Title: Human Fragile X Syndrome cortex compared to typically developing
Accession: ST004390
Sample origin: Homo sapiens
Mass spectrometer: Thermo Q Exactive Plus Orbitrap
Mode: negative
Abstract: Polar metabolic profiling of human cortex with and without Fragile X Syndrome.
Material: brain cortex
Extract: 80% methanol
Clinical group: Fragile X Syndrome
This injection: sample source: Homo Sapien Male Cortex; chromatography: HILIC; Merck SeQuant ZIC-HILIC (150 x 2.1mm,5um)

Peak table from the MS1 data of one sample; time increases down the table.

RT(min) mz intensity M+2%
1.71 105.115 5.3e4 -
1.71 241.181 5.2e4 -
1.71 102.167 4.7e4 -
1.71 254.623 4.6e4 -
1.71 136.996 4.5e4 -
1.71 393.055 4.3e4 -
1.71 315.254 4.2e4 -
1.71 507.166 4.0e4 -
1.71 356.172 3.6e4 -
1.71 630.674 3.5e4 -
1.72 252.073 1.9e5 -
1.72 271.228 9.4e4 -
1.72 500.279 5.6e4 -
1.72 599.371 5.0e4 -
1.72 630.004 3.8e4 -
1.72 599.361 3.7e4 -
1.74 926.487 2.2e5 -
1.74 103.611 1.9e5 -
1.74 273.081 1.2e5 -
1.74 236.096 1.1e5 -
1.74 313.239 8.2e4 -
1.74 335.223 7.2e4 -
1.74 312.128 6.9e4 -
1.74 464.315 6.5e4 -
1.74 254.698 5.8e4 -
1.74 318.062 5.6e4 -
1.74 328.162 4.8e4 -
1.74 762.946 4.7e4 -
1.74 220.147 4.2e4 -
1.74 280.622 4.1e4 -
1.74 309.207 3.9e4 -
1.74 223.133 3.8e4 -
1.74 335.052 3.6e4 -
1.74 255.197 3.4e4 -
1.74 602.329 9.9e4 -
1.74 585.305 9.7e4 -
1.74 544.268 6.5e4 -
1.74 377.200 5.9e4 -
1.74 595.290 5.4e4 -
1.74 584.264 4.4e4 -
